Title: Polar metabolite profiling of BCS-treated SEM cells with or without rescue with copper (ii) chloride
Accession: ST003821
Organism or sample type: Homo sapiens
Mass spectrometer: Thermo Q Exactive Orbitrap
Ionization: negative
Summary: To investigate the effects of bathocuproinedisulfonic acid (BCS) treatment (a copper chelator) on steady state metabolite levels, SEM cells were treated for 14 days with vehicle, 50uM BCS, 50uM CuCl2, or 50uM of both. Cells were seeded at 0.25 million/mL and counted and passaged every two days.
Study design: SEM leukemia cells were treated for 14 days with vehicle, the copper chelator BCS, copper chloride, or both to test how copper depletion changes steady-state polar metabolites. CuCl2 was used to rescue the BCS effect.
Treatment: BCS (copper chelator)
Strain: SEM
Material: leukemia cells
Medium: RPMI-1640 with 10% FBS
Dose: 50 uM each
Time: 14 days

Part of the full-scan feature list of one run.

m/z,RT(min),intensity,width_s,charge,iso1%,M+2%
576.917,6.54,1.0e5,6,-,-,-
494.970,6.56,1.1e5,4,-,-,-
561.989,6.57,3.3e5,30,-,-,-
199.991,6.57,1.8e5,16,-,-,-
363.174,6.57,1.8e5,24,-,-,-
275.132,6.57,1.8e5,4,-,-,-
330.980,6.57,1.7e5,11,-,-,-
329.052,6.57,1.5e5,13,-,-,-
185.118,6.57,1.4e5,24,-,-,-
274.007,6.57,1.3e5,6,-,-,-
201.113,6.57,1.3e5,7,-,-,-
219.016,6.57,1.2e5,7,-,-,-
247.026,6.57,1.2e5,6,-,-,-
509.014,6.59,3.1e5,30,-,-,-
782.950,6.59,2.4e5,25,-,-,-
715.015,6.59,2.2e5,25,-,-,-
172.958,6.59,1.8e5,16,-,-,-
161.036,6.59,1.8e5,7,-,-,-
201.041,6.59,1.5e5,12,-,-,-
262.988,6.59,1.2e5,9,-,-,-
269.249,6.59,1.1e5,7,-,-,-
156.996,6.59,1.1e5,6,-,-,-
136.040,6.59,1.0e5,6,-,-,-
121.029,6.61,1.5e6,13,-,-,-
425.989,6.61,1.1e6,31,-,-,-
762.971,6.61,2.9e5,19,-,-,-
146.025,6.61,2.0e5,28,-,-,-
99.007,6.61,1.8e5,21,-,-,-
154.963,6.61,1.8e5,13,-,-,-
177.092,6.61,1.4e5,13,-,-,-
158.998,6.61,1.3e5,9,-,-,-
205.160,6.61,1.2e5,7,-,-,-
138.986,6.64,1.8e6,7,-,-,-
394.747,6.64,1.6e5,4,-,-,-
544.943,6.64,1.3e5,8,-,-,-
223.028,6.64,1.2e5,6,-,-,-
154.984,6.64,1.2e5,7,-,-,-
426.992,6.66,1.8e5,30,-,-,-
213.982,6.66,1.6e5,6,-,-,-
205.987,6.66,1.4e5,9,-,-,-
